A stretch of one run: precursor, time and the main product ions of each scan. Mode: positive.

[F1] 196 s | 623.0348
[623.0311:83] [558.0154:29] [541.0083:15] [540.0022:100] [494.0069:6] [477.9861:41] [475.9944:22] [455.9894:22] [415.9724:19] [413.9785:18] [395.9682:8] [393.9697:30] [351.9598:14] [331.9545:17] [329.9580:10] [309.9557:6] [291.9427:7] [290.9341:8] [289.9485:16] [287.9465:6] [274.9366:8] [269.9439:8] [248.9786:6] [247.9354:7] [246.9237:6] [245.9386:9] [204.9729:6] [125.9912:11]

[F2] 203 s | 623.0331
[623.0314:97] [558.0168:35] [541.0057:10] [540.0070:100] [477.9884:36] [475.9929:28] [455.9864:18] [415.9768:15] [413.9814:11] [393.9729:21] [373.9633:7] [353.9582:6] [351.9663:13] [349.9633:6] [331.9574:18] [329.9636:8] [309.9555:8] [291.9427:7] [290.9323:10] [289.9453:13] [287.9505:8] [274.9404:6] [269.9432:6] [267.9415:7] [248.9808:8] [247.9301:6] [243.9436:8] [204.9785:6]

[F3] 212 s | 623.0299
[623.0312:76] [558.0168:23] [541.0067:8] [540.0067:100] [477.9904:28] [475.9930:23] [455.9836:15] [415.9723:14] [413.9772:12] [395.9738:5] [393.9726:16] [373.9672:8] [353.9622:6] [352.9467:6] [351.9605:10] [331.9573:14] [329.9599:5] [291.9496:5] [290.9299:9] [289.9443:14] [287.9508:8] [269.9430:8] [248.9248:5] [247.9363:9] [246.9198:6] [245.9406:8] [243.9438:5] [125.9926:10]

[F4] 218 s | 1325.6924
[463.2686:39] [446.2639:28] [445.2574:100] [428.2477:26] [427.2482:70] [409.2362:52] [391.2248:22] [365.2128:21] [363.2242:25] [323.1155:29] [303.0515:52] [299.2002:77] [297.1877:52] [281.1906:48] [279.1766:19] [269.1925:32] [253.1932:28] [243.0928:19] [225.0791:21] [209.1302:26] [205.1252:28] [187.1500:25] [177.0556:47] [159.1182:26] [139.0736:22] [133.0992:20] [107.0846:34] [105.0681:30]

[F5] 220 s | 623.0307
[623.0340:78] [559.0276:5] [558.0171:37] [541.0140:9] [540.0074:100] [477.9895:34] [475.9938:26] [457.9896:6] [455.9852:20] [415.9693:10] [413.9801:17] [411.9839:6] [393.9733:26] [351.9651:12] [331.9566:19] [329.9648:6] [311.9518:8] [309.9612:6] [291.9398:10] [290.9303:10] [289.9490:12] [288.9384:6] [287.9475:8] [274.9312:9] [269.9445:10] [247.9380:6] [245.9388:8] [125.9919:7]

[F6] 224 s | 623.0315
[623.0334:78] [558.0146:35] [541.0063:11] [540.0057:100] [478.9811:8] [477.9894:40] [475.9940:23] [457.9846:7] [455.9857:15] [415.9720:14] [413.9793:16] [395.9687:8] [393.9721:26] [353.9577:7] [352.9471:8] [351.9590:10] [349.9692:7] [333.9545:8] [331.9554:19] [329.9629:9] [309.9552:7] [289.9461:13] [287.9471:13] [269.9442:11] [254.9270:6] [247.9342:9] [245.9374:9] [125.9933:9]

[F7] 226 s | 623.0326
[623.0331:64] [558.0166:26] [541.0085:10] [540.0041:100] [477.9901:40] [475.9944:20] [455.9887:12] [415.9699:12] [413.9775:15] [393.9712:20] [351.9635:9] [333.9451:6] [331.9550:17] [329.9612:6] [311.9514:10] [309.9535:7] [291.9409:6] [290.9323:7] [289.9535:7] [287.9482:7] [285.9555:6] [274.9360:7] [269.9406:12] [267.9426:9] [247.9372:8] [245.9372:6] [186.9663:7] [125.9930:6]

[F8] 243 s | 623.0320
[623.0314:82] [558.0148:32] [541.0090:10] [540.0038:100] [477.9870:46] [475.9915:23] [457.9857:7] [455.9892:18] [415.9702:17] [413.9783:19] [393.9702:30] [373.9643:7] [353.9580:6] [351.9642:14] [333.9515:9] [331.9562:15] [329.9622:7] [311.9538:8] [309.9581:6] [290.9288:6] [289.9477:10] [287.9543:7] [274.9364:5] [269.9370:10] [267.9450:8] [247.9325:7] [206.9697:7] [125.9916:7]

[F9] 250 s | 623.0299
[623.0313:83] [558.0154:38] [541.0046:12] [540.0044:100] [478.9866:9] [477.9887:39] [475.9938:27] [457.9896:8] [455.9856:17] [415.9726:20] [413.9791:21] [393.9707:32] [351.9646:12] [336.9461:6] [331.9558:23] [329.9640:7] [311.9583:8] [291.9413:8] [290.9301:13] [289.9451:14] [287.9475:6] [274.9391:10] [269.9466:9] [267.9476:10] [247.9334:10] [245.9340:7] [186.9638:7] [125.9955:6]

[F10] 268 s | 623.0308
[623.0320:75] [558.0157:38] [541.0087:11] [540.0053:100] [478.9820:6] [477.9877:47] [475.9958:20] [457.9890:6] [455.9857:16] [415.9716:20] [413.9781:9] [395.9637:6] [393.9711:25] [353.9604:6] [351.9613:15] [349.9583:5] [331.9543:19] [311.9570:6] [290.9275:8] [289.9491:9] [287.9520:10] [274.9349:13] [269.9379:11] [267.9428:6] [245.9405:7] [212.9156:7] [204.9791:5] [186.9619:6]

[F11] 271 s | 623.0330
[623.0328:80] [558.0145:29] [541.0062:11] [540.0038:100] [478.9815:7] [477.9890:35] [475.9886:19] [457.9853:7] [455.9854:14] [415.9749:13] [413.9810:9] [395.9722:6] [393.9712:27] [373.9684:6] [353.9560:6] [351.9562:12] [331.9564:16] [329.9602:8] [290.9318:8] [289.9458:16] [287.9494:9] [274.9320:6] [269.9440:12] [267.9458:6] [247.9337:13] [246.9260:5] [245.9395:6] [125.9936:7]

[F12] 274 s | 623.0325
[623.0320:80] [558.0196:35] [541.0011:15] [540.0046:100] [477.9927:31] [475.9933:21] [457.9842:9] [455.9886:23] [437.1876:7] [415.9756:12] [413.9753:21] [393.9729:28] [373.9615:8] [371.9671:7] [353.9557:9] [352.9489:7] [351.9626:13] [349.9647:8] [333.9461:8] [331.9548:15] [291.9387:10] [290.9310:9] [289.9442:17] [287.9502:10] [274.9358:11] [269.9405:7] [267.9436:9] [204.9769:10]

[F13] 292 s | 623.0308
[623.0331:91] [558.0165:33] [541.0101:17] [540.0059:100] [477.9915:52] [475.9923:24] [457.9852:9] [455.9855:21] [415.9732:13] [413.9764:18] [411.9729:7] [393.9733:26] [373.9659:6] [351.9617:13] [349.9679:7] [333.9531:7] [331.9554:23] [329.9560:9] [311.9513:7] [309.9469:6] [291.9337:7] [290.9291:10] [289.9480:18] [287.9505:7] [269.9439:9] [267.9420:14] [265.9446:6] [245.9427:7]

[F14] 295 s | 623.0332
[623.0327:70] [558.0158:29] [541.0084:14] [540.0074:100] [478.9956:5] [477.9872:36] [475.9937:14] [457.9803:7] [455.9870:16] [415.9702:15] [413.9806:19] [395.9652:6] [393.9721:19] [353.9620:8] [351.9622:9] [333.9510:6] [331.9545:13] [329.9561:11] [311.9516:5] [290.9300:10] [289.9471:8] [287.9534:6] [269.9374:9] [267.9484:7] [248.9799:6] [245.9393:6] [204.9712:6] [125.9953:8]

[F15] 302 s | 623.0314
[623.0316:89] [559.0138:8] [558.0170:44] [541.0101:19] [540.0082:100] [477.9894:40] [476.0004:23] [455.9893:18] [415.9696:18] [413.9757:16] [393.9696:31] [351.9616:16] [333.9509:8] [332.9495:9] [331.9553:16] [329.9560:10] [311.9551:10] [309.9512:10] [291.9384:9] [290.9329:9] [289.9518:12] [288.9306:9] [287.9500:10] [274.9360:9] [269.9398:9] [247.9323:12] [245.9398:13] [227.9261:9]

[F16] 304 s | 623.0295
[623.0326:83] [558.0165:32] [541.0024:12] [540.0062:100] [477.9907:30] [475.9909:23] [457.9854:7] [455.9839:18] [415.9737:18] [413.9774:11] [395.9642:5] [393.9717:23] [353.9532:6] [351.9608:10] [331.9574:16] [311.9467:6] [309.9576:8] [291.9442:7] [290.9288:6] [289.9515:9] [288.9268:7] [269.9397:7] [267.9395:6] [248.9784:5] [247.9339:7] [245.9411:10] [229.9218:6] [125.9892:6]

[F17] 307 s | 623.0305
[623.0308:85] [558.0228:38] [541.0099:12] [540.0061:100] [477.9850:33] [475.9969:20] [455.9891:24] [415.9730:16] [413.9817:14] [411.9795:7] [393.9720:31] [373.9671:9] [371.9743:8] [354.9471:9] [353.9568:8] [351.9698:8] [331.9551:18] [291.9438:6] [290.9307:11] [289.9500:13] [287.9500:11] [274.9351:9] [269.9404:16] [267.9438:6] [247.9338:7] [245.9411:8] [204.9765:7] [125.9905:6]

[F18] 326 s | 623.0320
[623.0325:67] [559.0177:7] [558.0128:37] [541.0123:10] [540.0065:100] [478.9804:7] [477.9907:36] [475.9939:27] [457.9874:7] [455.9873:17] [415.9695:14] [413.9727:17] [393.9725:21] [373.9660:5] [353.9561:6] [351.9697:7] [331.9549:24] [311.9532:8] [291.9441:5] [290.9326:10] [289.9459:11] [287.9492:8] [274.9346:6] [270.9203:5] [267.9458:6] [248.9162:6] [245.9371:12] [226.9775:5]

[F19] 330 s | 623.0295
[623.0309:76] [559.0275:7] [558.0167:39] [541.0107:10] [540.0071:100] [477.9931:38] [475.9976:21] [457.9764:7] [455.9851:16] [415.9741:16] [413.9799:21] [395.9761:6] [393.9734:20] [391.9821:9] [351.9637:8] [333.9516:6] [331.9544:22] [329.9636:7] [291.9465:9] [290.9325:7] [289.9447:13] [287.9497:11] [285.9555:6] [269.9374:11] [267.9427:9] [247.9397:7] [245.9343:7] [204.9756:8]

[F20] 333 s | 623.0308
[623.0314:94] [558.0192:30] [541.0088:14] [540.0051:100] [478.9811:8] [477.9868:47] [475.9909:26] [455.9921:27] [415.9721:25] [413.9767:16] [411.9860:9] [393.9705:22] [373.9716:10] [353.9558:9] [351.9632:13] [331.9576:16] [329.9599:8] [309.9563:9] [291.9395:9] [290.9300:11] [289.9444:13] [287.9504:10] [274.9373:10] [269.9470:9] [247.9376:8] [212.9180:9] [186.9622:8] [125.9908:8]

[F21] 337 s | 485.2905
[485.2910:100] [451.2313:3] [331.1857:3] [317.1487:2] [291.2285:3] [185.1379:3] [156.0842:2]

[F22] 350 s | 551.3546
[551.3553:100] [549.3531:4] [151.1192:5] [149.1041:5]

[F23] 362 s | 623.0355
[623.0326:93] [558.0179:29] [541.0143:10] [540.0063:100] [478.9951:8] [477.9919:35] [475.9942:16] [457.9816:11] [455.9870:23] [415.9727:16] [413.9826:13] [395.9711:11] [393.9731:27] [351.9628:9] [333.9540:8] [331.9555:12] [311.9517:8] [291.9410:10] [290.9266:12] [289.9500:20] [287.9473:10] [274.9300:8] [269.9432:8] [247.9364:8] [246.9213:11] [245.9415:10] [204.9786:8] [125.9897:11]

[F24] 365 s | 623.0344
[623.0289:85] [558.0142:27] [541.0031:15] [540.0020:100] [478.9766:12] [477.9885:41] [475.9929:31] [457.9819:6] [455.9796:35] [415.9719:16] [413.9764:18] [411.9753:7] [393.9706:28] [352.9544:7] [351.9571:14] [349.9649:8] [331.9513:13] [329.9575:10] [311.9411:7] [309.9474:9] [290.9300:6] [289.9455:8] [287.9488:10] [269.9364:9] [248.9221:11] [247.9330:9] [204.9727:8] [125.9896:7]

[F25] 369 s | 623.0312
[623.0319:90] [558.0181:46] [541.0084:11] [540.0054:100] [478.9837:10] [477.9865:33] [475.9925:22] [455.9867:26] [415.9756:13] [413.9787:20] [395.9651:7] [393.9759:25] [351.9611:9] [349.9702:10] [331.9516:28] [329.9564:7] [311.9539:7] [309.9566:7] [291.9417:10] [290.9306:10] [289.9454:10] [287.9529:9] [274.9387:10] [269.9369:11] [267.9434:12] [247.9350:8] [245.9381:9] [186.9639:7]

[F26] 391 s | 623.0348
[623.0313:66] [558.0131:34] [541.0098:13] [540.0073:100] [477.9937:34] [475.9928:18] [455.9888:22] [415.9755:10] [413.9789:13] [395.9643:9] [393.9712:27] [354.9374:5] [353.9582:7] [351.9635:9] [333.9479:6] [331.9544:17] [329.9615:10] [290.9310:9] [289.9517:11] [287.9472:8] [285.9526:5] [274.9299:6] [269.9376:14] [267.9456:14] [265.9450:5] [247.9385:7] [245.9379:6] [125.9917:10]

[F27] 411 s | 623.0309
[623.0330:54] [559.0165:9] [558.0134:25] [541.0135:8] [540.0063:100] [477.9891:31] [475.9935:18] [457.9867:6] [455.9915:17] [415.9755:9] [413.9822:14] [411.9787:5] [395.9674:5] [393.9719:20] [351.9631:8] [334.9427:6] [331.9574:15] [329.9572:5] [291.9501:9] [289.9491:9] [274.9389:5] [269.9388:10] [267.9441:11] [265.9461:5] [247.9326:7] [246.9294:6] [245.9404:6] [125.9939:5]

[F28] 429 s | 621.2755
[594.6366:14] [593.6352:33] [589.5995:7] [563.5967:8] [562.5916:33] [561.5894:100] [540.3306:10] [534.5828:10] [533.5763:26] [487.5078:5] [475.5013:9] [474.4957:5] [447.4904:7] [446.4801:5]

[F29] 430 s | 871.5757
[595.6409:7] [594.6368:43] [593.6336:100] [592.6254:39] [534.5769:21] [533.5765:54]

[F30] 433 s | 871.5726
[595.6454:7] [594.6379:35] [593.6344:100] [592.6270:35] [534.5796:20] [533.5786:46]

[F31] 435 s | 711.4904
[602.5172:12] [601.5155:41] [600.5061:50] [599.5012:100] [598.4784:23] [597.4874:40] [576.5126:23] [575.5029:32] [453.2398:17] [341.3163:15] [338.2786:9] [337.2745:19] [264.2424:9] [263.2386:45] [262.2482:16] [246.2293:9] [169.0282:9] [137.1336:10] [134.9825:15] [133.1000:9] [123.1175:11] [121.0989:22] [119.0869:12] [113.0029:14] [109.1007:15] [95.0862:29] [93.0668:14] [91.0524:15]

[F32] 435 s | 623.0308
[623.0282:58] [621.2661:39] [594.2773:7] [593.2697:10] [565.3586:7] [563.2583:16] [562.2509:44] [561.2487:100] [558.0148:25] [541.0058:7] [540.0054:57] [533.2484:11] [477.9871:26] [475.9918:12] [475.2064:8] [474.2111:6] [455.9856:15] [415.9706:11] [413.9831:7] [393.9689:13] [373.9651:10] [331.9543:14] [329.9593:9] [291.9436:7] [289.9425:10] [269.9382:7] [247.9339:6] [245.9344:8]

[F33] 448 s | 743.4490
[614.4559:9] [613.4421:36] [603.5416:10] [575.5005:15] [574.4935:13] [573.4847:28] [551.4938:8] [337.2710:12] [331.2698:7] [307.2727:7] [295.1916:8] [278.1882:32] [277.1818:100] [263.2339:8] [250.1898:10] [249.1947:19] [231.1706:23] [203.1804:11] [195.0070:8] [175.1503:12] [161.0955:7] [151.1122:8] [137.0605:57] [135.1130:7] [125.0574:7] [121.0988:11] [95.0872:8] [93.0694:9]

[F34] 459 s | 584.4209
[505.3634:37] [504.3597:100] [491.3515:32] [412.2954:22] [404.3100:30] [366.2522:26] [365.2520:35] [353.2484:38] [352.2397:61] [337.2154:22] [287.1990:24] [237.1614:24] [221.1524:42] [211.1483:23] [209.1346:27] [185.1314:24] [173.1312:33] [171.1180:33] [159.1195:31] [157.1024:53] [145.1002:52] [143.0858:32] [133.1010:31] [131.0871:27] [119.0846:59] [107.0851:37] [105.0681:25] [93.0687:28]

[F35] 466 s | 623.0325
[623.0311:79] [558.0156:31] [541.0092:11] [540.0068:100] [477.9882:27] [475.9925:18] [457.9865:5] [455.9861:17] [415.9741:13] [413.9793:10] [411.9801:5] [395.9657:6] [393.9737:22] [351.9637:11] [333.9513:8] [331.9573:14] [311.9496:5] [292.9229:6] [291.9437:5] [290.9290:10] [289.9454:15] [287.9472:10] [274.9361:6] [269.9371:8] [246.9229:6] [245.9375:7] [204.9770:6] [125.9931:5]

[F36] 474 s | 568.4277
[476.3635:24] [430.3205:36] [338.2605:55] [323.2379:29] [265.1980:24] [237.1655:27] [223.1492:36] [211.1471:57] [209.1330:74] [197.1335:48] [196.1234:27] [195.1175:36] [185.1320:43] [183.1179:49] [173.1329:30] [171.1168:37] [169.1032:26] [159.1171:50] [157.1022:73] [147.1167:26] [145.1020:100] [143.0852:48] [133.1005:52] [131.0860:45] [121.1008:25] [119.0856:97] [107.0855:28] [105.0697:57]

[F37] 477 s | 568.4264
[476.3640:77] [338.2609:47] [283.2104:33] [239.1778:43] [225.1627:30] [223.1505:68] [221.1338:28] [211.1497:32] [209.1360:49] [207.1174:33] [197.1327:63] [195.1189:56] [187.1430:29] [183.1145:59] [173.1366:36] [171.1193:47] [169.1022:30] [159.1133:39] [157.1030:48] [147.1151:31] [145.1025:84] [143.0885:31] [133.1022:54] [131.0858:37] [121.1015:38] [119.0863:100] [107.0852:57] [105.0690:55]

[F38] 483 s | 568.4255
[430.3233:32] [338.2600:46] [277.1947:26] [237.1651:25] [223.1492:32] [211.1504:34] [210.1397:23] [209.1345:62] [199.1467:24] [197.1332:38] [195.1174:41] [185.1331:25] [183.1178:42] [173.1331:32] [171.1176:44] [169.1023:30] [161.1296:25] [159.1187:33] [157.1028:66] [147.1159:26] [145.1018:100] [143.0869:46] [133.1009:40] [131.0861:35] [119.0858:96] [107.0844:33] [105.0691:53] [91.0524:22]

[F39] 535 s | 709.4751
[709.4731:10] [597.4913:20] [595.4705:18] [586.4449:6] [575.5067:19] [574.4916:5] [573.4973:19] [532.3979:6] [531.3705:12] [530.3741:25] [475.3177:13] [474.3153:30] [453.2376:7] [452.2337:7] [447.2473:8] [418.2494:13] [362.1952:6] [325.1967:5] [149.1356:8] [134.0978:7] [125.0861:18] [124.0876:100]

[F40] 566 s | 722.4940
[719.4633:6] [686.4402:4] [685.4293:26] [664.4423:8] [663.4501:6] [609.4020:9] [608.3876:15] [607.3890:65] [589.5081:5] [553.3324:10] [552.7318:4] [552.3307:29] [551.3300:100] [497.2717:8] [496.2668:41] [495.2671:100] [440.2197:7] [439.2066:48] [383.1457:14] [327.0880:7] [307.1190:4] [251.0616:6] [233.7867:5]

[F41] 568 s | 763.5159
[761.5711:5] [760.5944:7] [725.3672:6] [589.5283:10] [496.2622:5] [495.2574:15] [137.1307:6] [102.1345:9] [101.0700:100] [97.0732:13]

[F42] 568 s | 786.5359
[607.3947:14] [553.3226:4] [552.3223:11] [551.3248:24] [496.2640:8] [495.2667:32] [439.2003:15] [383.1575:6] [182.1948:7] [125.0889:16] [124.0875:100] [123.0936:10] [121.0803:4]

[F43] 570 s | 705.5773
[613.4970:4] [597.4709:12] [596.4673:5] [595.4839:7] [575.5096:9] [574.4980:6] [573.4854:9] [551.3204:9] [495.2618:13] [451.2162:4] [322.1713:7] [102.1301:5] [102.0729:6] [101.0711:100]

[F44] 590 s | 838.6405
[838.6324:100] [836.6234:4] [835.6096:3] [835.0907:3] [658.5803:3] [613.4868:4] [501.3125:2] [500.3250:2] [326.1630:2]

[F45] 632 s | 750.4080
[712.3849:15] [711.3760:49] [710.3835:50] [709.3773:100] [695.3516:6] [693.3380:9] [475.2060:4] [333.0628:4] [325.1544:4]

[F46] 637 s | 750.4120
[712.3828:13] [711.3782:61] [710.3826:49] [709.3785:100] [693.3488:10]

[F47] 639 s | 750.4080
[712.3836:13] [711.3817:44] [710.3859:44] [709.3829:100] [693.3549:5]

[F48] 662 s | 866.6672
[866.6716:100] [864.6690:3] [847.6224:3] [845.6296:5] [827.6243:2] [593.2786:5] [592.2874:3] [534.2437:2] [500.3128:5] [490.5741:2] [456.2596:2] [388.2090:2] [387.1927:2] [332.1504:2] [304.1006:2] [288.1328:2] [267.0912:2] [266.0863:5] [265.0775:2] [264.0689:11] [260.1195:2] [250.0481:2] [244.0818:2] [218.0660:4] [207.0742:2] [206.0655:2] [204.0459:5] [121.1043:2]

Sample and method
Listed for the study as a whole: Solanum lycopersicum, Capsicum annuum, Solanum umbelliferum
MS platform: micrOTOF-Q II
Extract: ethyl acetate:methanol:water 2:2:1
Material: stem
Study: 3D Nightshades MTQ
Tags: Plant, Metabolomics, Untargeted Metabolomics, GNPS, Nightshade
MassIVE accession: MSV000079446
